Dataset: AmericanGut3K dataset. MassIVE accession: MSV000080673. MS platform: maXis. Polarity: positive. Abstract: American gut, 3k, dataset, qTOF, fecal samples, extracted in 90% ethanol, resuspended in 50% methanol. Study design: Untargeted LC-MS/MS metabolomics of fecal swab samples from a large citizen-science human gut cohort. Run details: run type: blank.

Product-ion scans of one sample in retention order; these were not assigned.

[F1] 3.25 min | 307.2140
{(171.0147, 100%), (307.2108, 87%), (172.0124, 27%), (155.0209, 26%), (223.1188, 25%), (121.0127, 20%), (239.1122, 19%), (137.0066, 13%), (153.0030, 10%), (156.0209, 9%), (173.0169, 9%), (87.0822, 7%), (289.2069, 7%), (305.1550, 6%), (138.0086, 6%), (159.0973, 6%), (191.0294, 5%), (169.0738, 5%), (204.0805, 5%), (304.0815, 5%), (157.1992, 5%), (255.0868, 5%), (119.0584, 5%), (139.0219, 5%), (163.0001, 5%), (189.0178, 5%), (253.1583, 4%), (121.0618, 4%), (289.6934, 4%), (305.1950, 4%), (161.0968, 4%), (224.1133, 4%), (283.1742, 4%), (100.0451, 4%), (165.1040, 4%), (218.1226, 4%)}

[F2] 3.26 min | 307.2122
{(307.2115, 100%), (171.0140, 75%), (223.1166, 34%), (239.1139, 23%), (155.0196, 20%), (137.0090, 14%), (153.0038, 13%), (305.1583, 10%), (172.0139, 9%), (224.1178, 7%), (121.0123, 7%), (287.2025, 6%), (225.1151, 6%), (240.1145, 6%), (305.1939, 6%), (165.0699, 5%), (127.0820, 5%), (173.0162, 4%), (139.0208, 4%), (156.0211, 4%), (289.0569, 4%), (138.9888, 4%), (157.0074, 4%), (119.0902, 4%), (302.9223, 4%), (138.0093, 4%), (120.0942, 4%), (131.0838, 3%), (84.0576, 3%), (85.0634, 3%), (121.0462, 3%), (305.2877, 3%), (222.1036, 3%), (118.9977, 3%), (193.1162, 3%), (286.0197, 3%)}

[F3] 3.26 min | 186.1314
{(163.1150, 100%), (181.1255, 71%), (186.1288, 22%), (145.1038, 13%), (79.0192, 10%), (107.0534, 8%), (75.0252, 7%), (182.1253, 6%), (127.0947, 6%), (164.1174, 5%), (83.0866, 4%), (93.0366, 4%), (77.0065, 4%), (183.1302, 4%), (181.0943, 3%), (162.0301, 3%), (162.1023, 3%), (181.0111, 3%), (149.1005, 2%), (81.0019, 2%), (133.0754, 2%), (95.0207, 2%), (138.0424, 2%)}

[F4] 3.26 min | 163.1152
{(163.1148, 100%), (146.0586, 62%), (160.0718, 62%), (145.1030, 61%), (139.9825, 60%), (151.0720, 60%), (153.0693, 58%), (137.0573, 53%), (143.9986, 49%), (139.0499, 42%), (107.0209, 33%), (121.9840, 32%), (152.9826, 32%), (84.9603, 30%), (132.9624, 29%), (85.9919, 28%), (107.0533, 28%), (149.0653, 28%), (102.9708, 27%), (131.0467, 27%), (135.0000, 24%), (152.0693, 24%), (153.9607, 24%), (142.0966, 21%)}

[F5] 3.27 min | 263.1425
{(200.0983, 100%), (201.0993, 28%), (173.0041, 12%), (117.0053, 10%), (116.0051, 10%), (209.1054, 9%), (255.0934, 9%), (195.0333, 8%), (168.0676, 7%), (119.0487, 7%), (110.1053, 6%), (147.0490, 6%), (139.1135, 6%), (163.0393, 6%), (230.0841, 6%), (133.0064, 6%), (199.0957, 6%), (101.0024, 6%), (158.0556, 6%), (192.0887, 6%), (246.9963, 6%), (117.0737, 5%), (132.9643, 5%), (191.0922, 5%), (261.1311, 5%), (261.0837, 5%), (245.0764, 5%), (156.9913, 5%), (179.0224, 5%), (191.1090, 5%), (239.0878, 5%), (79.0219, 4%), (221.0341, 4%), (118.9980, 4%), (139.0086, 4%), (241.0944, 4%)}

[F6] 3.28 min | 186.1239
{(163.1157, 100%), (181.1246, 81%), (145.1031, 13%), (164.1171, 9%), (75.0238, 9%), (127.0942, 7%), (107.0523, 5%), (77.0036, 5%), (182.1249, 5%), (93.0386, 4%), (131.0845, 4%), (146.1091, 3%), (161.0992, 3%), (117.0774, 3%), (121.0698, 3%), (148.8411, 3%), (100.0598, 3%), (102.9680, 2%), (165.0279, 2%), (143.0894, 2%), (80.0196, 2%), (161.0286, 2%), (126.9420, 2%)}

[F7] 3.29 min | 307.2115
{(171.0138, 100%), (307.2123, 92%), (223.1193, 28%), (239.1115, 21%), (155.0184, 20%), (153.0053, 20%), (137.0072, 8%), (224.1225, 8%), (172.0128, 8%), (139.0245, 5%), (189.0212, 4%), (138.0095, 4%), (207.0833, 4%), (97.1012, 3%), (305.1531, 3%), (242.2078, 3%), (121.0101, 3%), (235.0986, 3%), (240.1114, 3%), (167.0792, 3%), (287.1006, 3%), (206.1494, 2%), (87.0427, 2%), (177.0507, 2%), (304.1523, 2%), (181.1596, 2%), (128.9857, 2%), (107.0849, 2%), (163.0069, 2%), (170.9676, 2%), (269.9989, 2%), (287.1682, 2%)}

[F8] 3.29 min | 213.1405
{(213.1424, 100%), (131.0285, 16%), (195.0967, 14%), (195.1309, 14%), (129.0517, 13%), (177.1265, 12%), (167.1134, 12%), (109.1041, 9%), (126.1004, 8%), (147.0811, 8%), (158.0558, 8%), (208.0922, 8%), (89.0572, 8%), (197.1302, 7%), (160.0435, 7%), (133.0194, 7%), (125.0119, 6%), (145.0364, 6%), (151.0707, 6%), (167.0666, 6%), (197.1165, 6%), (198.1266, 6%), (153.9776, 5%), (130.0550, 5%), (162.0016, 5%), (179.1000, 5%), (201.0442, 5%), (130.9999, 4%), (209.9225, 4%)}

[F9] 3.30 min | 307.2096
{(171.0125, 100%), (307.2135, 99%), (223.1157, 41%), (239.1143, 33%), (155.0175, 31%), (137.0097, 22%), (153.0061, 14%), (305.1952, 8%), (117.0697, 7%), (173.0105, 7%), (141.0905, 7%), (175.1246, 6%), (213.0322, 6%), (154.0030, 6%), (189.0216, 6%), (224.1131, 6%), (172.0146, 5%), (101.0605, 5%), (122.0077, 5%), (290.2064, 5%), (259.0181, 5%), (205.0137, 5%), (284.1135, 5%), (91.0554, 4%), (179.0554, 4%), (181.1297, 4%), (140.0233, 4%), (148.0554, 4%), (181.0472, 4%), (149.0602, 4%), (141.0695, 4%), (178.9751, 4%), (303.0707, 4%), (199.9846, 4%), (207.0524, 4%), (85.0657, 4%)}

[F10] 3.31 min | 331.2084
{(331.2086, 100%), (171.0128, 47%), (307.2112, 39%), (308.2148, 22%), (223.1132, 16%), (153.0022, 15%), (239.1130, 14%), (155.0196, 13%), (259.1162, 9%), (186.1131, 9%), (137.0087, 8%), (329.1838, 8%), (91.0574, 7%), (212.1404, 7%), (165.0887, 7%), (227.2067, 7%), (172.0149, 7%), (189.0363, 6%), (224.1167, 6%), (149.0994, 6%), (232.0521, 6%), (290.2120, 6%), (329.2336, 6%), (240.1133, 5%), (105.0321, 5%), (156.9986, 5%), (193.0094, 5%), (214.1005, 5%), (234.0777, 5%), (79.0546, 5%), (134.0061, 5%), (278.1017, 5%), (135.0449, 4%), (231.1312, 4%), (231.9964, 4%), (178.9735, 4%)}

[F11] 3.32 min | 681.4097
{(133.0842, 100%), (681.4119, 93%), (663.3741, 67%), (664.3929, 57%), (102.0559, 36%), (89.0583, 31%), (205.1117, 30%), (678.7667, 30%), (268.9087, 28%), (111.0818, 26%), (326.1828, 26%), (249.1363, 25%), (117.0897, 25%), (254.0993, 25%), (190.0884, 24%), (593.9167, 24%), (431.0439, 23%), (226.1180, 22%), (374.2592, 22%), (386.1136, 22%), (454.0415, 22%), (87.0400, 22%), (210.1543, 22%), (392.0050, 21%), (180.9822, 20%), (430.9482, 20%), (524.9518, 20%), (604.5432, 20%), (611.2447, 20%), (417.0371, 20%), (501.0747, 20%), (112.0489, 19%), (232.9681, 19%), (386.9574, 19%), (571.2446, 19%), (635.4031, 19%)}

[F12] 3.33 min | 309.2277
{(171.0142, 100%), (307.2125, 57%), (155.0198, 31%), (137.0091, 30%), (239.1107, 22%), (224.1203, 21%), (153.0024, 18%), (117.0907, 17%), (121.0165, 13%), (157.0188, 12%), (139.0044, 11%), (172.0147, 10%), (223.1155, 10%), (173.0092, 9%), (193.9834, 8%), (307.6839, 8%), (240.1143, 7%), (200.1067, 6%), (185.0984, 6%), (287.0845, 6%), (125.0972, 6%), (156.0211, 6%), (135.0937, 5%), (196.9289, 5%), (139.0691, 5%), (186.9396, 5%), (237.1173, 5%), (265.0817, 5%), (133.0979, 5%), (175.0063, 5%), (257.1191, 5%), (199.0492, 5%), (221.2156, 5%), (306.3187, 5%), (149.1292, 4%), (220.0951, 4%)}

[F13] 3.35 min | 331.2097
{(331.2091, 100%), (307.2116, 17%), (171.0143, 13%), (329.1927, 11%), (308.2171, 7%), (239.1118, 5%), (137.0110, 5%), (155.0241, 3%), (224.1149, 2%), (172.0138, 2%), (223.1180, 1%), (242.0604, 1%), (227.1986, 1%), (141.0905, 1%), (241.1226, 1%), (301.0780, 1%), (329.1327, 1%), (227.1343, 1%), (149.0596, 1%), (190.0583, 1%), (173.0094, 1%), (209.0840, 1%), (235.9382, 1%), (133.0866, 1%), (230.0000, 1%), (205.0568, 1%), (270.0528, 1%), (155.0008, 1%), (157.0180, 1%), (211.1272, 1%), (297.2140, 1%), (139.0083, 1%), (273.1442, 1%), (329.6781, 1%), (132.0899, 1%), (149.0093, 1%)}

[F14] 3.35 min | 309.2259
{(171.0136, 100%), (307.2137, 54%), (153.0053, 51%), (117.0919, 31%), (223.1144, 30%), (137.0090, 28%), (155.0182, 25%), (173.0115, 25%), (172.0156, 21%), (121.0108, 17%), (239.1144, 16%), (156.0185, 13%), (224.1242, 12%), (154.9987, 10%), (161.0170, 9%), (107.0844, 8%), (299.9199, 8%), (237.0826, 8%), (293.1001, 7%), (153.9985, 7%), (307.0819, 7%), (117.0752, 7%), (174.0117, 7%), (95.0837, 7%), (199.9895, 7%), (216.0437, 7%), (189.0144, 6%), (202.0313, 6%), (241.1037, 6%), (296.1570, 6%), (103.9779, 6%), (166.0269, 6%), (135.1048, 6%), (195.1494, 6%), (223.0113, 6%), (223.1479, 6%)}

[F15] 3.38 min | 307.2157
{(171.0139, 100%), (307.2116, 68%), (155.0182, 36%), (223.1188, 21%), (137.0078, 19%), (239.1119, 18%), (153.0056, 15%), (172.0165, 12%), (117.0898, 7%), (175.1388, 5%), (224.1202, 5%), (157.0017, 4%), (193.1438, 4%), (99.0780, 3%), (112.9618, 3%), (121.0116, 3%), (141.0938, 3%), (107.0529, 3%), (173.0174, 3%), (289.1442, 3%), (138.9886, 3%), (181.0027, 3%), (265.1783, 3%), (79.0350, 3%), (250.8292, 3%), (111.0451, 3%), (136.8900, 3%), (240.1097, 3%), (123.1171, 2%), (137.0909, 2%), (156.0235, 2%), (255.0727, 2%), (289.2029, 2%), (128.0849, 2%), (190.8686, 2%), (305.1949, 2%)}

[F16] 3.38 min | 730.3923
{(730.3846, 100%), (83.0526, 12%), (385.4197, 12%), (326.0937, 12%), (704.4304, 11%), (691.0040, 10%), (122.0540, 10%), (378.9760, 10%), (389.0524, 10%), (394.2329, 10%), (418.0014, 10%), (473.2543, 10%), (477.8556, 10%), (487.1519, 10%), (629.0027, 10%), (221.1182, 9%), (699.4596, 9%), (722.0226, 9%), (483.0845, 9%), (245.1278, 9%), (280.9842, 9%), (468.0801, 9%), (718.1840, 9%), (86.0605, 9%), (231.0990, 9%), (664.4069, 9%), (97.0299, 8%), (527.2280, 8%), (713.6262, 8%), (493.1763, 8%), (683.3665, 8%), (173.0911, 8%), (499.3086, 8%), (600.3256, 8%), (127.0748, 7%), (593.2227, 7%)}

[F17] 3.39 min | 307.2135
{(307.2113, 100%), (171.0137, 49%), (223.1206, 29%), (155.0196, 22%), (239.1132, 13%), (137.0065, 10%), (153.0027, 10%), (224.1151, 9%), (305.1597, 8%), (305.1947, 6%), (156.0185, 4%), (121.0089, 4%), (172.0173, 4%), (173.0143, 3%), (230.1256, 3%), (216.1318, 3%), (153.0429, 2%), (121.0651, 2%), (125.0967, 2%), (235.1133, 2%), (128.0669, 2%), (77.0080, 2%), (97.0610, 2%), (172.1213, 2%), (202.8661, 2%), (285.0836, 2%), (213.0437, 2%), (133.1014, 2%), (154.0026, 2%), (159.0420, 2%), (188.0132, 2%), (225.7403, 2%), (138.0906, 2%), (185.1181, 2%), (189.1279, 2%), (233.1564, 2%)}

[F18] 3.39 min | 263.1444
{(200.1004, 100%), (158.0522, 27%), (263.1436, 23%), (149.0448, 10%), (125.0079, 10%), (147.0561, 8%), (127.0746, 8%), (191.0990, 8%), (226.9431, 7%), (167.0598, 7%), (168.9820, 7%), (99.0477, 7%), (124.0023, 7%), (152.9872, 7%), (201.1167, 6%), (168.0595, 6%), (145.0682, 6%), (201.0935, 6%), (227.1292, 6%), (123.0784, 5%), (147.0295, 5%), (156.9884, 5%), (165.0060, 5%), (209.1103, 5%), (212.0967, 5%), (150.9809, 5%), (165.0805, 5%), (242.0461, 5%), (95.0870, 5%), (255.1041, 5%), (174.9987, 5%), (211.1101, 5%), (239.0599, 5%), (241.1037, 5%), (133.0087, 4%), (163.1191, 4%)}

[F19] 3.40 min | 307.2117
{(307.2104, 100%), (171.0130, 87%), (223.1168, 33%), (155.0185, 26%), (137.0069, 21%), (153.0038, 15%), (239.1096, 14%), (224.1198, 9%), (172.0125, 7%), (173.0154, 6%), (139.0253, 5%), (221.0987, 5%), (121.0140, 5%), (289.2064, 5%), (95.0854, 4%), (154.0100, 4%), (235.1011, 3%), (117.0923, 3%), (240.1182, 3%), (225.1112, 3%), (99.0805, 3%), (86.0980, 3%), (221.0097, 3%), (241.1133, 3%), (266.0407, 3%), (135.0800, 3%), (143.1050, 3%), (303.1417, 3%), (272.1011, 2%), (290.1606, 2%), (177.1682, 2%), (223.0865, 2%), (270.9230, 2%), (301.0932, 2%), (139.1030, 2%), (140.0188, 2%)}

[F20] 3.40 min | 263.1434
{(200.0993, 100%), (263.1405, 46%), (199.0961, 33%), (167.0547, 23%), (116.0024, 20%), (125.0088, 17%), (191.0929, 16%), (261.1281, 15%), (201.0954, 14%), (159.0474, 13%), (186.9996, 13%), (239.0762, 11%), (209.1078, 10%), (255.0902, 10%), (214.1107, 10%), (172.9906, 9%), (115.0012, 9%), (124.0039, 9%), (153.0005, 9%), (116.9703, 8%), (136.9390, 8%), (107.0534, 7%), (226.9852, 7%), (156.9890, 7%), (163.1142, 7%), (197.9770, 7%), (242.0966, 7%), (107.0856, 6%), (149.0746, 6%), (154.9834, 6%), (175.0558, 6%), (107.1343, 6%), (242.0289, 6%), (188.0596, 6%), (192.1459, 6%), (215.0023, 6%)}

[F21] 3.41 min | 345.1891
{(200.0995, 100%), (263.1411, 39%), (345.1916, 35%), (158.0527, 23%), (185.0998, 22%), (191.0909, 14%), (310.0544, 11%), (343.1745, 10%), (307.1844, 10%), (272.1511, 10%), (265.1480, 10%), (241.9354, 9%), (255.1015, 9%), (167.0519, 9%), (117.0680, 8%), (183.1235, 8%), (211.8001, 7%), (168.9831, 7%), (108.0533, 7%), (202.0959, 7%), (279.1153, 7%), (301.1740, 6%), (199.0930, 6%), (229.0948, 6%), (264.1431, 6%), (127.0510, 6%), (113.0612, 6%), (247.0882, 6%), (119.0851, 6%), (209.1026, 6%), (210.9785, 6%), (301.2163, 6%), (204.0196, 6%), (205.0482, 6%), (343.1145, 6%), (85.0994, 5%)}

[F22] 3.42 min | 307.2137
{(307.2118, 100%), (171.0138, 82%), (223.1189, 21%), (153.0020, 20%), (137.0087, 15%), (155.0184, 15%), (239.1111, 10%), (173.0109, 6%), (172.0135, 6%), (240.1161, 6%), (235.0913, 5%), (224.1203, 5%), (121.0185, 5%), (189.0208, 4%), (138.0049, 4%), (305.1486, 4%), (161.0502, 3%), (241.1375, 3%), (140.0302, 3%), (261.0879, 3%), (154.0052, 3%), (263.1621, 3%), (139.0231, 3%), (191.0214, 3%), (155.1046, 3%), (173.1299, 3%), (174.0809, 2%), (181.1254, 2%), (137.8210, 2%), (193.1237, 2%), (167.1114, 2%), (199.1763, 2%), (157.0150, 2%), (95.0466, 2%), (253.0923, 2%), (305.1932, 2%)}

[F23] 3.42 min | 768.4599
{(768.4590, 100%), (133.0831, 22%), (751.4269, 17%), (766.9068, 16%), (331.2179, 13%), (346.1583, 12%), (186.9647, 11%), (712.1960, 10%), (381.9206, 10%), (259.2166, 9%), (289.0651, 9%), (573.9949, 9%), (245.1027, 9%), (494.4315, 9%), (333.1721, 8%), (568.4012, 8%), (134.0931, 8%), (303.1351, 8%), (480.7428, 8%), (493.1104, 8%), (716.7300, 8%), (723.4694, 8%), (441.1773, 7%), (555.9608, 7%), (603.2156, 7%), (283.1576, 7%), (293.1659, 7%), (436.0468, 7%), (551.2883, 7%), (765.3465, 7%), (272.1618, 7%), (483.4986, 7%), (647.0438, 7%), (381.1837, 6%), (451.1805, 6%), (482.7905, 6%)}

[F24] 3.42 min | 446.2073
{(446.2101, 100%), (226.0417, 19%), (117.0693, 17%), (118.0859, 16%), (168.0742, 16%), (371.1204, 15%), (443.1900, 15%), (121.0900, 14%), (196.0796, 14%), (348.0665, 13%), (225.0812, 13%), (289.0847, 12%), (426.4769, 12%), (294.9715, 12%), (89.0600, 12%), (193.0932, 11%), (143.0712, 11%), (143.0057, 10%), (310.1316, 10%), (406.8819, 10%), (417.9682, 10%), (229.0360, 10%), (199.0411, 10%), (277.0765, 10%), (315.1259, 10%), (87.0447, 9%), (161.1017, 9%), (225.0167, 9%), (327.0598, 9%), (259.0079, 9%), (341.1593, 9%), (413.2300, 9%), (225.0381, 8%), (245.0693, 8%), (307.0965, 8%), (325.0356, 8%)}

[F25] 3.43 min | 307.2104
{(171.0139, 100%), (307.2118, 68%), (155.0192, 38%), (223.1193, 35%), (153.0028, 25%), (137.0089, 18%), (239.1100, 11%), (189.0341, 9%), (172.0119, 9%), (121.0145, 6%), (221.1090, 6%), (81.0704, 5%), (154.0044, 5%), (224.1187, 5%), (152.9813, 5%), (173.0310, 5%), (156.9979, 4%), (237.0933, 3%), (180.0564, 3%), (164.0589, 3%), (193.0858, 3%), (93.0703, 3%), (118.9977, 3%), (123.0177, 3%), (207.0914, 3%), (90.0537, 3%), (218.9641, 3%), (203.1207, 3%), (139.0257, 3%), (140.0205, 3%), (172.9934, 3%), (195.1416, 3%), (289.1880, 3%), (85.0636, 3%), (155.1424, 3%), (257.1221, 3%)}

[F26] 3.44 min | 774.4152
{(774.4161, 100%), (175.1125, 14%), (363.1870, 9%), (772.0845, 9%), (727.3664, 9%), (142.0408, 8%), (466.1569, 8%), (535.0960, 8%), (516.2935, 8%), (622.0359, 8%), (755.1973, 7%), (133.0907, 7%), (193.0836, 7%), (400.0949, 7%), (749.6384, 7%), (766.7311, 7%), (519.2006, 7%), (537.1604, 7%), (676.6971, 7%), (220.1026, 6%), (228.0949, 6%), (436.7110, 6%), (413.1610, 6%), (454.2064, 6%), (541.9968, 6%), (183.1134, 6%), (186.0850, 6%), (256.8719, 6%), (348.9095, 6%), (492.7784, 6%), (201.1218, 5%), (341.1692, 5%), (353.1275, 5%), (405.1151, 5%), (602.2793, 5%), (195.0974, 5%)}

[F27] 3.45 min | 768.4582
{(768.4587, 100%), (205.1121, 19%), (751.4225, 17%), (743.3721, 8%), (133.0853, 8%), (509.9597, 7%), (277.1677, 7%), (492.2101, 7%), (594.4334, 7%), (669.7725, 7%), (354.8459, 7%), (637.4058, 7%), (89.0571, 7%), (375.1956, 7%), (411.2417, 7%), (766.4614, 6%), (727.3974, 6%), (225.0542, 6%), (559.3813, 6%), (450.3721, 6%), (158.0914, 5%), (288.8435, 5%), (259.1017, 5%), (351.1003, 5%), (645.3586, 5%), (221.1394, 5%), (423.2298, 5%), (482.2898, 5%), (761.6926, 5%), (582.2719, 5%), (425.3380, 5%), (490.9727, 5%), (683.0403, 5%), (289.0840, 5%), (293.1860, 5%), (309.1851, 5%)}

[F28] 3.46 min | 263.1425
{(200.0994, 100%), (158.0520, 36%), (167.0585, 29%), (201.0991, 26%), (209.1033, 16%), (134.9793, 9%), (116.0050, 9%), (235.0948, 8%), (117.0747, 7%), (230.1022, 7%), (255.1226, 7%), (191.1007, 7%), (201.0338, 7%), (241.0927, 6%), (257.0212, 6%), (157.0413, 6%), (190.0039, 6%), (191.1409, 6%), (213.0176, 6%), (119.0487, 5%), (123.0746, 5%), (154.0659, 5%), (155.9766, 5%), (159.0483, 5%), (159.1693, 5%), (166.9877, 5%), (168.0520, 5%), (182.0918, 5%), (221.0979, 5%), (259.0652, 5%), (101.0015, 5%), (181.1272, 5%), (196.0404, 5%), (205.2570, 5%), (246.9259, 5%), (185.1390, 5%)}

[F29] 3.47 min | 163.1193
{(137.0553, 100%), (146.0611, 28%), (131.0550, 26%), (104.0137, 25%), (102.0409, 24%), (128.0546, 22%), (160.0673, 18%), (153.0731, 13%), (139.9874, 13%), (149.0172, 12%), (145.1032, 12%), (130.9882, 11%), (134.9795, 11%), (106.0345, 11%), (116.9592, 11%), (79.0208, 10%), (151.0634, 10%), (147.0770, 9%), (149.0572, 9%), (145.9248, 8%)}

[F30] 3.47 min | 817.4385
{(817.4404, 100%), (814.5003, 8%), (813.4926, 6%), (85.0992, 4%), (231.0895, 4%), (815.4938, 4%), (638.9916, 4%), (650.2540, 4%), (772.4399, 4%), (489.3146, 3%), (595.3370, 3%), (384.1978, 3%), (451.7426, 3%), (642.0296, 3%), (547.6777, 3%), (787.5490, 3%), (478.1906, 3%), (618.0386, 3%), (635.2407, 3%), (692.2367, 3%), (745.4432, 3%), (758.2219, 3%), (765.8972, 3%), (798.5152, 3%), (209.0999, 3%), (243.1003, 3%), (410.2036, 3%), (415.1893, 3%), (565.4100, 3%), (461.7902, 3%), (798.2881, 3%), (315.0381, 2%), (608.1332, 2%), (581.6752, 2%), (650.3337, 2%), (154.0521, 2%)}

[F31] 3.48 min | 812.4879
{(812.4798, 100%), (89.0582, 30%), (677.3331, 14%), (133.0858, 12%), (196.1325, 12%), (87.0452, 10%), (779.0858, 10%), (796.4994, 10%), (593.2092, 9%), (197.1078, 9%), (239.1539, 8%), (311.0349, 8%), (746.7461, 8%), (151.0681, 8%), (249.1314, 8%), (205.1061, 8%), (241.0772, 8%), (330.8254, 8%), (633.4636, 8%), (640.2292, 8%), (753.0408, 7%), (501.5448, 7%), (507.2855, 7%), (561.1845, 7%), (569.0500, 7%), (702.0232, 7%), (131.0701, 7%), (195.1193, 7%), (395.9507, 7%), (588.7847, 7%), (721.0895, 7%), (223.1066, 7%), (461.9879, 7%), (562.5574, 7%), (576.6650, 7%), (691.0907, 7%)}

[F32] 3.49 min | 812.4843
{(812.4886, 100%), (133.0876, 16%), (774.6164, 11%), (748.0720, 10%), (477.1908, 9%), (263.1552, 9%), (172.0688, 8%), (503.9091, 7%), (584.7471, 7%), (724.1372, 7%), (506.9698, 7%), (592.3745, 7%), (658.3350, 7%), (664.3724, 7%), (706.8238, 7%), (721.7769, 7%), (356.9707, 7%), (693.0007, 7%), (203.0913, 6%), (768.1646, 6%), (797.4795, 6%), (159.0941, 6%), (781.8009, 6%), (213.0350, 6%), (285.0876, 6%), (581.0965, 6%), (638.1880, 6%), (689.6400, 6%), (712.2219, 6%), (778.7697, 6%), (436.0346, 6%), (442.2949, 6%), (767.0695, 6%), (188.1049, 6%), (261.0854, 6%), (428.7851, 6%)}

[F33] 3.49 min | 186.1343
{(163.1145, 100%), (181.1244, 46%), (186.1310, 17%), (145.1026, 12%), (75.0248, 12%), (127.0937, 10%), (93.0365, 9%), (164.1167, 5%), (79.0215, 5%), (125.0608, 3%), (89.0411, 3%), (121.0667, 3%), (77.0040, 3%), (181.0300, 2%)}

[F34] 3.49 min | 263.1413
{(200.0992, 100%), (263.1430, 24%), (158.0511, 18%), (116.0051, 17%), (167.0581, 13%), (125.0049, 13%), (191.0975, 12%), (156.9976, 11%), (209.1064, 10%), (201.0963, 9%), (212.0964, 7%), (235.0587, 7%), (133.0063, 7%), (157.0451, 6%), (255.0925, 6%), (200.2428, 5%), (204.0470, 5%), (196.0396, 5%), (245.1523, 5%), (132.9682, 5%), (137.0272, 5%), (191.2129, 5%), (171.0126, 5%), (158.0250, 5%), (250.2558, 5%), (170.9897, 4%), (183.0048, 4%), (240.0669, 4%), (96.0911, 4%), (124.0062, 4%), (137.0950, 4%), (140.0418, 4%), (148.0443, 4%), (107.0038, 4%), (85.0258, 4%), (154.0060, 4%)}

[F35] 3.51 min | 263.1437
{(200.1002, 100%), (201.1015, 20%), (167.0565, 19%), (158.0543, 14%), (263.1429, 11%), (191.0831, 9%), (192.1001, 9%), (116.0044, 7%), (241.1016, 7%), (214.2165, 6%), (123.0135, 6%), (185.0262, 6%), (222.8481, 5%), (116.9656, 5%), (137.0241, 5%), (191.0312, 5%), (212.1069, 5%), (200.0740, 5%), (247.1151, 5%), (154.1264, 4%), (124.0030, 4%), (125.0111, 4%), (175.1186, 4%), (210.1050, 4%), (261.1489, 4%), (148.0033, 4%), (182.9987, 4%), (230.0999, 4%), (227.1449, 4%), (245.0989, 4%), (138.9858, 3%), (158.0273, 3%), (161.0918, 3%), (145.0288, 3%), (156.0450, 3%), (115.0759, 3%)}

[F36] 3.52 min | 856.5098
{(856.5052, 100%), (133.0817, 22%), (175.0950, 17%), (161.1161, 16%), (201.1243, 12%), (800.2376, 12%), (839.5092, 12%), (827.4566, 11%), (491.0253, 10%), (153.0944, 10%), (282.1750, 10%), (381.2140, 10%), (603.5546, 10%), (622.7217, 10%), (641.0815, 10%), (843.7102, 10%), (195.1089, 9%), (206.1054, 9%), (249.1383, 9%), (286.1589, 9%), (360.1847, 9%), (653.0953, 9%), (748.6561, 9%), (223.1561, 9%), (707.0504, 9%), (451.1683, 8%), (460.2141, 8%), (664.5301, 8%), (819.9857, 8%), (409.2471, 8%), (89.0590, 8%), (323.9001, 8%), (717.2981, 8%), (93.0695, 7%), (437.9931, 7%), (464.1833, 7%)}

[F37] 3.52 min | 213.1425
{(213.1405, 100%), (129.0492, 15%), (195.1249, 10%), (196.1342, 5%), (140.0072, 5%), (164.0746, 5%), (177.1678, 5%), (114.0157, 5%), (136.0113, 4%), (127.0797, 4%), (178.0703, 4%), (111.0387, 4%), (116.0077, 4%), (127.0273, 4%), (202.0903, 4%), (177.1308, 4%), (205.0690, 4%), (158.0587, 3%), (137.0085, 3%), (167.0393, 3%), (145.0429, 3%), (146.0486, 3%), (159.0518, 3%), (105.0703, 3%), (119.0823, 3%), (131.0216, 3%), (185.1021, 3%), (100.0804, 3%), (154.1260, 3%), (169.0163, 3%), (168.9494, 2%), (177.0920, 2%), (201.9356, 2%)}

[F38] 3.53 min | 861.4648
{(861.4680, 100%), (829.2980, 6%), (746.2216, 4%), (519.6860, 4%), (727.9750, 4%), (254.1554, 4%), (312.0490, 4%), (86.0977, 4%), (435.8022, 3%), (763.0378, 3%), (828.7384, 3%), (853.4166, 3%), (394.1620, 3%), (852.4332, 3%), (199.1095, 3%), (368.9408, 3%), (483.1174, 3%), (610.1709, 3%), (692.1871, 3%), (840.3996, 3%), (192.9849, 3%), (118.0703, 3%), (247.0457, 3%), (570.9348, 3%), (257.1121, 3%), (469.1582, 3%), (654.3784, 3%), (803.0271, 3%), (839.5134, 3%), (411.1841, 3%), (449.2545, 3%), (450.3354, 3%), (458.8481, 3%), (626.1450, 3%), (653.1724, 3%), (729.1979, 3%)}

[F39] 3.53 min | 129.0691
{(129.0691, 100%), (104.3768, 7%)}

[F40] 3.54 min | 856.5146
{(647.0118, 100%), (514.3765, 92%), (175.0802, 79%), (441.2496, 79%), (493.3843, 73%), (624.5009, 69%), (544.9952, 67%), (563.7805, 67%), (853.9044, 67%), (133.0835, 65%), (145.1032, 65%), (331.2131, 65%), (573.1967, 62%), (576.4298, 62%), (854.4115, 62%), (226.9776, 60%), (431.8092, 60%), (719.7393, 60%), (323.1392, 58%), (709.7515, 58%), (356.8998, 56%), (626.7471, 56%), (769.2806, 56%), (177.0927, 54%), (313.1797, 54%), (393.1830, 54%), (672.1965, 54%), (828.8436, 54%), (839.4907, 54%), (268.1263, 52%), (344.3464, 52%), (391.0165, 52%), (403.9058, 52%), (796.3415, 52%), (830.8072, 52%), (383.0164, 50%)}
